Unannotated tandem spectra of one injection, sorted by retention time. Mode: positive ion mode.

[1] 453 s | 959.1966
strong (>30%): 467.0973 468.0967 541.1176 542.1179 543.1156
medium (5-30%): 359.0460 360.0466 433.0690 434.0685 435.0683 455.0506 456.0528 457.0520 469.0956 470.0957 529.0730 544.1159 615.1374 899.1687 900.1721
weak (<5%): 361.0442 530.0727

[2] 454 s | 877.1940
strong (>30%): 467.0963 541.1181 542.1189 543.1168
medium (5-30%): 359.0460 360.0464 433.0687 434.0692 435.0675 468.0974 469.0952 544.1172 615.1394 616.1395
weak (<5%): 136.9692 210.9970 285.0223 361.0443 617.1379

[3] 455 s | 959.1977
strong (>30%): 467.0960 468.0972 541.1176 542.1188 543.1161
medium (5-30%): 359.0464 360.0466 433.0688 434.0701 455.0512 456.0530 457.0501 469.0953 470.0967 529.0737 530.0733 544.1173 615.1373 616.1379 899.1786
weak (<5%): 617.1378 900.1710

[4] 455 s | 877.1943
strong (>30%): 467.0968 541.1183 542.1193 543.1168
medium (5-30%): 359.0464 360.0470 433.0689 434.0697 435.0675 468.0978 469.0956 544.1165 615.1393 616.1401
weak (<5%): 136.9689 210.9970 285.0225 361.0448 617.1384

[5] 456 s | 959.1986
strong (>30%): 467.0966 468.0977 541.1183 542.1198 543.1178
medium (5-30%): 359.0466 360.0470 433.0690 434.0688 455.0517 456.0515 457.0517 469.0956 470.0964 529.0754 544.1185 615.1383 616.1409 899.1755 900.1748
weak (<5%): 530.0736 901.1707

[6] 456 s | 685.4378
strong (>30%): 685.4382
weak (<5%): 186.9689 519.2568 520.2580

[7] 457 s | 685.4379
strong (>30%): 685.4382
weak (<5%): 186.9704 519.2614 647.3624 683.4307

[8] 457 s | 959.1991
strong (>30%): 467.0972 468.0974 541.1188 542.1187 543.1183
medium (5-30%): 359.0464 360.0463 433.0698 434.0699 435.0659 455.0517 456.0530 469.0962 470.0940 529.0745 530.0766 544.1182 615.1385 899.1723 900.1743
weak (<5%): 457.0506 901.1739

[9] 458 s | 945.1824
strong (>30%): 359.0455 433.0688 467.0969 541.1187 542.1193
medium (5-30%): 360.0448 434.0710 435.0669 468.0988 469.0952 543.1186 544.1180 615.1405 857.2120
weak (<5%): 285.0233 361.0445 455.0498 470.0986 545.1148 616.1398 617.1379 856.2146

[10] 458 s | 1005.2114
strong (>30%): 541.1197 855.2114 856.2120 857.2117 858.2096
medium (5-30%): 175.0078 176.0399 359.0462 433.0672 467.0961 468.0951 542.1188 543.1145 544.1182 859.2084 877.1901 1003.2552
weak (<5%): 360.0450 434.0695 455.0555 615.1350 860.2091

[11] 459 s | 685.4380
strong (>30%): 685.4373
weak (<5%): 186.9692 519.2576 520.2621 647.3659

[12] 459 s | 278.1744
strong (>30%): 91.0151 105.0332 117.0350 191.0603 205.0768 218.0866 233.1124
medium (5-30%): 84.0390 118.0376 129.0372 141.0391 155.0574 178.0505 179.0587 190.0526 192.0672 193.0739 203.0621 204.0691 206.0830 217.0780 278.1705

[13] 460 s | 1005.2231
strong (>30%): 1005.2308
medium (5-30%): 355.0579 855.2145 856.2176 857.2079 1003.2499
weak (<5%): 134.9914 176.0409 356.0634 357.0541 359.0515 361.0140 429.0823 430.0831 433.0758 434.0677 467.0972 541.1140 542.1188 543.1146 858.2057 860.1998

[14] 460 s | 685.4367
strong (>30%): 685.4364
weak (<5%): 186.9700 519.2585 520.2641 647.3615 648.3632

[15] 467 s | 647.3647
strong (>30%): 647.3629
medium (5-30%): 104.9559 186.9710 268.9814 608.4182 609.4232 645.4838 645.5602
weak (<5%): 64.9334 137.0450 172.9561 196.9674 228.9622 248.9818 254.9641 610.4360

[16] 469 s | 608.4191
strong (>30%): 608.4194
medium (5-30%): 186.9715 605.4243 606.4249
weak (<5%): 104.9545 172.9527 176.0417 184.8651 239.0708 254.9690 268.9831 283.2441 284.2456 355.0542 359.2169

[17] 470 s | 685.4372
strong (>30%): 685.4374
weak (<5%): 519.2554

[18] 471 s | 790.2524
strong (>30%): 237.0589 299.0464 355.0600 359.0174 371.0903
medium (5-30%): 167.0281 223.0421 225.0247 238.0589 239.0621 284.9936 297.0670 300.0473 301.0462 356.0591 357.0566 360.0168 361.0157 372.0917 415.0277 429.0808 430.0834

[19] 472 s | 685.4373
strong (>30%): 685.4371

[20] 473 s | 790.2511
strong (>30%): 237.0592 299.0467 355.0594 356.0596 359.0179 371.0907
medium (5-30%): 73.0032 167.0281 223.0424 225.0218 238.0605 281.0353 284.9943 300.0477 301.0464 341.0065 357.0568 360.0178 361.0173 373.0819 429.0829 430.0800

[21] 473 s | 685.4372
strong (>30%): 685.4369

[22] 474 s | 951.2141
strong (>30%): 433.0688 467.0963 541.1180 542.1185 543.1165
medium (5-30%): 359.0452 434.0697 435.0665 468.0969 469.0936 507.0907 508.0899 544.1151 615.1382 616.1395 617.1399
weak (<5%): 509.0896 798.2079

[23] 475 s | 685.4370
strong (>30%): 685.4366

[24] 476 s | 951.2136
strong (>30%): 433.0686 467.0962 541.1172 542.1183 543.1161
medium (5-30%): 359.0459 434.0696 435.0670 468.0973 469.0939 507.0899 508.0903 544.1165 615.1387 616.1387 617.1370
weak (<5%): 285.0220 509.0889

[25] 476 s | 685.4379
strong (>30%): 685.4374

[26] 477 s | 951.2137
strong (>30%): 433.0689 541.1182 542.1191 543.1170
medium (5-30%): 359.0465 434.0702 435.0670 467.0968 468.0964 469.0959 507.0903 544.1172 615.1396 616.1412 617.1378
weak (<5%): 210.9967 508.0905 509.0900 618.1384

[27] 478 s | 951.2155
strong (>30%): 433.0698 541.1198 542.1200 543.1181
medium (5-30%): 359.0465 434.0699 435.0677 467.0980 468.0984 469.0976 507.0912 508.0925 544.1166 615.1404 616.1415 617.1400
weak (<5%): 210.9982 618.1394

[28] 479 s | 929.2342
strong (>30%): 355.0595 356.0596 929.2324
medium (5-30%): 167.0281 223.0428 225.0238 284.9943 299.0473 300.0483 301.0450 357.0577 358.0576 359.0188 360.0204 361.0162 371.0919 372.0929 373.0871 374.0817 429.0825 430.0823 431.0811

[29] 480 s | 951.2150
strong (>30%): 433.0693 467.0976 541.1188 542.1201 543.1177
medium (5-30%): 359.0464 434.0698 435.0681 468.0991 469.0963 507.0914 508.0927 544.1185 615.1402 616.1403 617.1396
weak (<5%): 210.9977 285.0232 509.0895

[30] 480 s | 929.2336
strong (>30%): 355.0596 356.0603 929.2321
medium (5-30%): 223.0428 284.9940 299.0482 300.0484 301.0454 357.0580 358.0576 359.0177 360.0180 361.0161 371.0913 372.0918 373.0892 429.0822 430.0824 431.0800 446.1151
weak (<5%): 224.0440 225.0269

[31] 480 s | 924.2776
strong (>30%): 299.0485 355.0597 356.0605 359.0180 371.0910 429.0825
medium (5-30%): 167.0285 223.0425 225.0224 281.0359 284.9941 297.0677 300.0476 341.0084 357.0574 360.0191 361.0158 372.0919 373.0834 430.0826 431.0808 445.1134

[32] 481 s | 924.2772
strong (>30%): 299.0475 355.0598 356.0604 359.0186 371.0912
medium (5-30%): 167.0284 223.0425 225.0226 284.9946 297.0687 300.0482 301.0469 341.0063 357.0582 360.0190 361.0175 372.0918 373.0816 429.0823 430.0820 431.0804 445.1128

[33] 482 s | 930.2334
strong (>30%): 930.2330
medium (5-30%): 223.0426 284.9935 299.0472 300.0489 301.0460 355.0598 356.0602 357.0572 358.0568 359.0179 360.0188 361.0161 371.0918 372.0920 373.0876 429.0834 430.0807 431.0798
weak (<5%): 167.0283 286.9929 432.0802

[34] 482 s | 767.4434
strong (>30%): 685.4379 686.4417
medium (5-30%): 102.0906 687.4449

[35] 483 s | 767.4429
strong (>30%): 685.4378 686.4423
medium (5-30%): 102.0903 687.4464

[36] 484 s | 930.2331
strong (>30%): 930.2323
medium (5-30%): 186.9711 223.0424 268.9824 299.0478 355.0599 356.0591 357.0581 358.0586 359.0172 360.0188 361.0160
weak (<5%): 104.9560 284.9955 300.0480 301.0464 371.0888 372.0906 373.0927 429.0794 431.0784 685.4380

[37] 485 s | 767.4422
strong (>30%): 685.4368 686.4402
medium (5-30%): 102.0899 687.4425

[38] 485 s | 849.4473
strong (>30%): 685.4379 686.4402
medium (5-30%): 687.4452
weak (<5%): 104.9548 186.9697

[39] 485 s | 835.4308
strong (>30%): 685.4371 686.4407
medium (5-30%): 173.0517 687.4454

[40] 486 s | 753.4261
strong (>30%): 685.4376 686.4404
medium (5-30%): 88.0722 687.4460

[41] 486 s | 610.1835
strong (>30%): 239.0754 284.9937 299.0468 355.0587 356.0587
medium (5-30%): 73.0030 91.0180 149.0146 167.0282 221.0640 225.0226 240.0758 266.9829 281.0346 285.9945 300.0488 303.0053 344.9664 357.0580 415.0279 418.9886 419.9879

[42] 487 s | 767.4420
strong (>30%): 685.4371 686.4399
medium (5-30%): 102.0903 687.4431

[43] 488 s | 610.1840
strong (>30%): 239.0759 284.9943 299.0467 355.0588 356.0606
medium (5-30%): 73.0033 149.0160 167.0283 221.0631 240.0761 266.9829 281.0347 285.9942 286.9933 300.0478 301.0444 303.0061 344.9653 357.0569 415.0300 418.9880 419.9890

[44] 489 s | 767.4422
strong (>30%): 685.4385 686.4404
medium (5-30%): 102.0899 687.4445

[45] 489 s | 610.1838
strong (>30%): 167.0283 239.0751 284.9946 299.0470 355.0587 356.0599
medium (5-30%): 73.0037 91.0180 149.0159 221.0627 225.0215 240.0754 266.9829 281.0337 285.9948 300.0482 301.0439 303.0057 344.9655 357.0560 415.0279 418.9880

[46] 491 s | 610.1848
strong (>30%): 239.0755 284.9942 299.0481 355.0591 356.0598
medium (5-30%): 73.0037 91.0185 149.0149 167.0282 221.0641 240.0775 266.9822 281.0352 285.9949 300.0482 301.0453 303.0054 344.9650 357.0581 415.0321 418.9890 419.9879

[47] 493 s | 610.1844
strong (>30%): 167.0284 239.0754 284.9944 299.0475 355.0589 356.0596
medium (5-30%): 73.0034 91.0177 149.0151 221.0635 240.0769 266.9820 281.0356 285.9939 286.9924 300.0482 301.0460 303.0058 344.9657 357.0570 415.0293 418.9887

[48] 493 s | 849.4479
strong (>30%): 685.4371 686.4426
medium (5-30%): 687.4427
weak (<5%): 104.9562 186.9697

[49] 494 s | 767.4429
strong (>30%): 685.4379 686.4417
medium (5-30%): 102.0904 687.4447

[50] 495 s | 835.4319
strong (>30%): 685.4372 686.4401
medium (5-30%): 687.4442
weak (<5%): 173.0510

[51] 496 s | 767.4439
strong (>30%): 685.4390 686.4420
medium (5-30%): 102.0906 687.4435

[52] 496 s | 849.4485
strong (>30%): 685.4378 686.4421
medium (5-30%): 687.4448
weak (<5%): 104.9558 186.9718

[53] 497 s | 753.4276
strong (>30%): 685.4384 686.4410
medium (5-30%): 88.0722 687.4423

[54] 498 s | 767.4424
strong (>30%): 685.4379 686.4412
medium (5-30%): 102.0904 687.4435

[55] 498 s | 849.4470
strong (>30%): 685.4373 686.4403
medium (5-30%): 687.4445
weak (<5%): 104.9546 186.9703

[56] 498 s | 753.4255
strong (>30%): 685.4376 686.4404
medium (5-30%): 88.0723 687.4453

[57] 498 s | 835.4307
strong (>30%): 685.4370 686.4415
medium (5-30%): 687.4430
weak (<5%): 173.0520 703.4499

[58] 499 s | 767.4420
strong (>30%): 685.4368 686.4399
medium (5-30%): 102.0900 687.4448

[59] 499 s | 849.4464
strong (>30%): 685.4371 686.4411
medium (5-30%): 687.4418
weak (<5%): 104.9554 186.9700

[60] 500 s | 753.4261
strong (>30%): 685.4370 686.4396
medium (5-30%): 88.0713 687.4438

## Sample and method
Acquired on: impact HD
Run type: blank
Data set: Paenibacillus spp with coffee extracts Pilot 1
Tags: Paenibacillus, Coffee
